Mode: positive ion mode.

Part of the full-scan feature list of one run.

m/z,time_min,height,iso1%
333.141,6.12,7.5e1,-
430.089,6.12,6.5e1,-
663.259,6.14,1.8e2,35
139.985,6.17,4.7e1,-
619.271,6.19,7.6e1,-
209.150,6.19,5.2e1,-
617.255,6.21,5.1e2,40
665.278,6.21,4.6e2,43
697.267,6.21,1.6e2,40
603.277,6.21,8.4e1,-
649.275,6.21,6.1e1,-
633.248,6.21,4.5e1,-
647.249,6.22,4.4e1,-
410.981,6.26,4.7e1,-
158.961,6.27,1.4e2,-
481.205,6.29,7.7e1,-
133.975,6.31,5.1e1,-
154.966,6.33,4.6e1,-
111.017,6.36,1.4e2,-
209.151,6.36,1.0e2,-
695.280,6.36,9.3e1,-
112.016,6.36,4.9e1,-
596.119,6.38,1.7e2,-
662.266,6.38,4.9e1,-
599.122,6.39,4.7e2,32
335.056,6.39,1.2e2,-
1141.322,6.39,7.8e1,-
137.096,6.39,4.5e1,-
543.201,6.41,2.4e3,32
525.191,6.41,1.3e3,30
397.038,6.41,6.7e2,20
191.141,6.41,5.0e2,19
560.228,6.41,4.5e2,28
408.987,6.41,3.2e2,-
939.234,6.41,2.8e2,49
737.155,6.41,2.7e2,-
421.181,6.41,2.5e2,-
161.095,6.41,2.3e2,-
507.181,6.41,2.0e2,-
596.112,6.41,2.0e2,-
179.105,6.41,2.0e2,-
163.111,6.41,1.7e2,-
1085.399,6.41,1.5e2,-
207.100,6.41,1.5e2,-
189.090,6.41,1.4e2,-
597.120,6.41,1.3e2,40
481.201,6.41,1.3e2,-
739.153,6.41,1.3e2,-
366.036,6.41,1.2e2,-
133.100,6.41,1.1e2,-
395.040,6.41,1.1e2,-
574.246,6.41,1.0e2,-
565.184,6.41,1.0e2,-
231.974,6.41,1.0e2,-
403.171,6.41,8.9e1,-
734.148,6.41,8.4e1,74
394.038,6.41,7.8e1,-
622.243,6.41,7.3e1,-
401.033,6.41,6.6e1,-
671.088,6.41,5.4e1,-
669.085,6.41,4.9e1,-
431.060,6.41,4.5e1,-
631.271,6.43,8.4e2,40
693.273,6.43,4.7e2,-
677.276,6.43,2.9e2,49
410.982,6.43,1.2e2,-
554.207,6.43,1.0e2,33
649.279,6.43,5.9e1,-
647.260,6.43,5.5e1,-
322.990,6.43,5.3e1,-
390.980,6.43,4.7e1,-
510.218,6.43,4.6e1,-
726.256,6.44,5.2e1,-
545.217,6.48,1.7e2,-
139.987,6.53,5.5e1,-
559.194,6.55,5.1e1,-
661.249,6.58,9.5e1,45
651.262,6.58,8.8e1,43
111.018,6.63,9.7e1,-
191.142,6.65,1.0e2,-
179.107,6.65,8.1e1,-
525.192,6.65,5.2e1,-
397.039,6.67,3.0e2,-
543.203,6.67,1.3e2,-
163.109,6.67,6.0e1,-
161.095,6.67,4.6e1,-
663.261,6.70,3.8e2,35
601.260,6.73,1.0e2,52
649.277,6.73,6.8e1,-
679.256,6.73,5.5e1,-
186.967,6.84,7.0e1,-
663.251,6.84,4.7e1,-
184.985,6.85,8.0e1,-
145.954,6.89,7.9e1,-
633.250,6.90,4.9e2,40
615.240,6.90,3.1e2,39
645.257,6.90,5.3e1,-
649.251,6.92,8.6e1,-
661.246,6.92,5.7e1,-
571.253,6.92,4.8e1,-
693.273,6.95,1.1e2,-
303.132,6.95,4.8e1,-
140.991,6.97,7.7e1,-
140.952,7.04,7.0e1,-
117.960,7.14,1.2e2,-
423.056,7.18,9.9e1,-
186.961,7.18,7.1e1,-
425.055,7.18,6.0e1,-
140.990,7.43,7.7e1,-
154.967,7.43,4.5e1,-
111.018,7.45,1.3e2,-
112.015,7.45,5.3e1,-
139.985,7.45,4.5e1,-
661.257,7.53,1.0e2,-
125.964,7.55,4.5e1,-
114.963,7.55,4.4e1,-
139.987,7.57,5.2e1,-
661.245,7.65,1.0e2,42
140.953,7.65,7.3e1,-
643.235,7.65,6.5e1,53
133.974,7.72,5.9e1,-
112.015,7.74,5.2e1,-
101.965,7.75,6.0e1,-
141.958,7.79,8.8e1,-
186.964,7.96,8.2e1,-
140.993,7.96,6.8e1,-
145.954,7.99,8.0e1,-
111.017,8.03,1.5e2,-
410.984,8.06,4.6e1,-
115.964,8.16,2.6e2,-
521.110,8.18,6.8e1,-
408.988,8.20,9.6e1,-
482.218,8.20,7.8e1,-
335.054,8.20,5.4e1,-
112.016,8.23,6.5e1,-
140.989,8.23,5.8e1,-
111.017,8.25,1.3e2,-
138.978,8.28,9.1e1,-
137.964,8.31,5.9e1,-
139.985,8.37,4.7e1,-
186.955,8.38,6.0e1,-
111.018,8.48,1.5e2,-
101.009,8.48,6.7e1,-
112.015,8.48,5.5e1,16
140.994,8.54,6.3e1,-
113.963,8.65,9.7e1,-
140.952,8.65,7.0e1,-
139.985,8.88,5.4e1,-
184.984,8.89,7.2e1,-
100.507,8.91,3.6e2,-
111.017,8.91,2.3e2,-
187.926,8.94,4.6e1,-
140.990,8.98,6.7e1,-
186.955,9.03,4.4e1,-
418.218,9.06,2.1e2,-
432.233,9.06,6.1e1,-
491.095,9.06,5.5e1,-
369.161,9.06,4.5e1,-
267.123,9.08,5.7e1,-
140.989,9.17,7.1e1,-
387.173,9.20,1.3e3,31
121.064,9.20,2.1e2,13
790.375,9.20,5.7e1,-
418.216,9.22,2.3e2,29
474.243,9.22,2.2e2,33
466.216,9.22,1.9e2,35
404.202,9.22,1.8e2,-
489.099,9.22,1.6e2,30
105.069,9.22,1.5e2,7
323.040,9.22,1.1e2,15
488.261,9.22,9.8e1,-
267.120,9.22,7.5e1,19
486.092,9.22,5.1e1,-
489.252,9.22,4.5e1,36
111.017,9.49,1.4e2,-
133.972,9.52,4.5e1,-
112.016,9.61,6.8e1,-
140.995,9.62,4.8e1,-
140.950,9.78,4.3e1,-
140.991,9.79,6.9e1,-
101.965,9.81,5.6e1,-
111.017,9.85,1.7e2,-
112.015,9.85,6.3e1,-
139.986,9.93,5.3e1,-
137.964,9.95,5.2e1,-
184.984,10.03,7.4e1,-
111.018,10.13,2.0e2,-
112.015,10.13,8.3e1,-
141.957,10.15,6.7e1,-
332.275,10.22,6.3e1,-
337.230,10.22,4.4e1,-
253.213,10.24,1.5e2,-
191.177,10.24,1.5e2,-
135.115,10.24,1.1e2,-
346.292,10.25,1.0e2,28
209.190,10.25,5.9e1,19
376.300,10.32,9.8e1,-
390.319,10.32,6.8e1,-
141.958,10.34,6.8e1,-
341.265,10.34,4.7e1,32
111.017,10.39,1.6e2,-
140.987,10.53,8.1e1,-
140.990,10.59,6.6e1,-
137.963,10.78,4.6e1,-
243.882,10.87,5.0e1,-
112.015,10.90,8.1e1,-
140.993,10.98,6.7e1,-
111.017,11.02,1.6e2,-
112.015,11.02,6.5e1,-
141.958,11.39,6.3e1,-
101.966,11.46,4.6e1,-
158.958,11.56,4.9e1,15
140.992,11.72,7.0e1,-
111.017,11.80,2.3e2,-
112.015,11.80,1.1e2,14
484.377,12.04,5.1e1,44
528.408,12.04,4.9e1,-
440.351,12.07,4.5e1,-
145.954,12.21,7.1e1,-
112.015,12.24,6.4e1,-
140.993,12.36,5.0e1,-
139.986,12.40,4.7e1,-
111.017,12.41,2.7e2,-
112.014,12.41,1.2e2,-
101.008,12.55,5.7e1,-
101.964,12.60,5.4e1,-
149.022,12.63,7.7e1,-
279.156,12.65,4.5e1,-
140.993,12.70,5.1e1,-
111.017,12.94,2.8e2,-
112.015,12.94,9.8e1,-
182.961,12.97,5.2e1,19
133.974,12.99,5.4e1,-
140.994,13.16,6.0e1,-
111.017,13.25,2.1e2,-
112.015,13.25,8.3e1,-
243.882,13.30,6.2e1,-
101.964,13.31,5.5e1,-
182.960,13.47,6.2e1,16
140.992,13.47,5.9e1,-
140.986,13.57,6.2e1,-
111.017,13.62,2.3e2,-
112.015,13.62,1.1e2,-
139.987,13.64,5.1e1,-
140.988,13.76,6.1e1,-
145.954,13.76,6.1e1,-
139.985,13.82,4.3e1,-
702.529,13.88,9.3e1,40
111.017,13.89,1.8e2,-
184.983,13.89,6.5e1,12
658.503,13.91,9.9e1,-
658.510,13.94,9.2e1,-
243.882,13.98,5.9e1,-
614.481,13.99,8.8e1,-
182.962,13.99,6.4e1,-
570.452,14.01,8.4e1,43
526.422,14.08,8.8e1,-
182.959,14.08,6.5e1,-
145.954,14.08,5.0e1,-
746.557,14.08,4.7e1,-
445.116,14.10,5.1e1,-
482.398,14.15,5.1e1,-
658.498,14.20,8.0e1,49
570.449,14.30,8.5e1,-
526.426,14.37,8.9e1,-
482.404,14.37,4.5e1,47
112.015,14.54,7.9e1,-
243.879,14.64,6.1e1,-
256.260,14.67,1.1e2,26
427.370,14.73,6.3e1,-
138.977,14.76,5.4e1,-
270.276,14.86,1.5e2,20
282.275,14.91,3.2e2,23
100.010,15.08,9.0e1,-
138.978,15.10,9.8e1,-
133.972,15.12,5.2e1,-
101.008,15.15,6.0e1,-
111.018,15.20,2.2e2,-
112.015,15.20,9.7e1,-
140.986,15.20,6.0e1,-
184.984,15.20,4.9e1,-
182.960,15.22,8.8e1,-
113.964,15.22,5.0e1,-
245.878,15.22,5.0e1,-
101.965,15.22,4.6e1,-
139.986,15.24,4.4e1,-
115.964,15.25,2.0e2,-
117.960,15.25,9.0e1,-
133.975,15.25,6.7e1,-
243.882,15.35,1.0e2,-
147.935,15.39,4.3e1,-
101.506,15.41,7.9e1,-
338.341,15.47,4.3e1,-
149.930,15.51,4.9e1,-
271.269,15.53,1.0e3,24
256.259,15.53,6.2e1,20
240.266,15.53,5.6e1,-
111.017,15.61,1.6e2,-
112.015,15.61,6.1e1,-
149.931,15.70,4.7e1,-
338.337,15.73,4.2e2,25
384.341,15.73,2.8e2,28
484.405,15.73,7.8e1,-
406.321,15.73,4.7e1,-
410.920,15.83,5.1e1,-
408.923,15.85,9.2e1,-
406.929,15.85,7.6e1,-
484.392,15.85,4.8e1,-
284.291,16.02,2.1e2,-
310.306,16.09,2.6e2,-
311.315,16.09,4.9e1,-
147.932,16.12,5.2e1,-
336.317,16.24,5.5e1,-
149.931,16.36,5.3e1,-
149.932,16.48,6.2e1,-
101.069,16.58,2.7e2,-
391.279,16.73,1.1e2,19
536.163,17.04,1.1e2,-
538.158,17.06,6.0e1,-
338.338,17.07,1.4e2,-
537.166,17.07,6.9e1,-
102.090,17.60,1.0e2,-
102.127,17.60,7.3e1,-
158.963,17.73,4.9e1,-
226.951,17.75,9.3e1,-
242.922,17.77,4.8e1,-
100.011,17.84,1.7e2,-
289.883,17.84,1.2e2,-
140.953,17.85,3.4e2,-
137.964,17.85,2.2e2,-
154.968,17.85,2.1e2,-
125.965,17.85,1.7e2,-
299.883,17.85,9.2e1,-
153.962,17.85,8.0e1,-
108.962,17.87,1.2e2,-
241.881,17.87,5.8e1,-
270.883,17.90,8.2e1,-
291.871,17.90,4.4e1,-
248.865,17.92,6.5e1,-
126.967,17.92,5.8e1,-
242.886,17.92,5.0e1,-
142.963,17.94,1.3e2,-
263.862,17.94,9.7e1,-
111.970,17.94,8.8e1,-
363.786,17.94,6.9e1,-
136.460,17.94,6.1e1,-
480.699,17.94,5.7e1,-
525.703,17.94,5.5e1,-
158.958,17.96,6.9e2,-
113.961,17.96,6.7e2,-
258.877,17.96,1.9e2,-
114.968,17.96,1.7e2,-
408.781,17.96,1.6e2,-
262.859,17.96,1.1e2,-
260.873,17.96,9.9e1,-
185.984,17.96,7.6e1,-
149.952,17.96,6.9e1,-
410.783,17.96,6.9e1,-
494.807,17.96,5.8e1,-
406.776,17.96,5.3e1,-
512.816,17.96,4.9e1,-
141.956,17.97,7.9e2,-
246.860,17.97,2.0e2,-
128.951,17.97,1.8e2,11
453.777,17.97,1.7e2,-
287.885,17.97,1.2e2,-
156.968,17.97,8.7e1,-
139.963,17.97,8.4e1,-
112.957,17.99,1.8e2,-
159.966,17.99,1.2e2,-
265.864,17.99,5.1e1,-
482.695,17.99,4.5e1,-
130.966,18.01,1.8e2,-
259.856,18.01,1.1e2,-
117.935,18.01,1.1e2,-
155.001,18.01,8.9e1,-
253.855,18.02,5.5e1,-
449.770,18.02,4.8e1,-
416.788,18.02,4.7e1,-
298.855,18.04,8.6e1,-
302.850,18.06,9.3e1,-
301.851,18.06,9.1e1,-
300.858,18.06,6.7e1,-
255.851,18.06,4.5e1,-
443.760,18.07,4.9e1,-
441.759,18.07,4.6e1,-
257.848,18.09,8.2e1,-
447.769,18.09,5.6e1,-
256.856,18.13,5.7e1,-
444.757,18.13,4.5e1,-
298.855,18.14,6.6e1,-
403.742,18.14,4.5e1,-
301.858,18.25,5.3e1,-
182.964,18.40,4.5e1,-
140.954,18.42,4.5e1,-
186.981,18.96,4.4e1,-
186.968,19.03,9.5e1,-
182.962,19.03,4.4e1,-
186.967,19.37,9.9e1,-
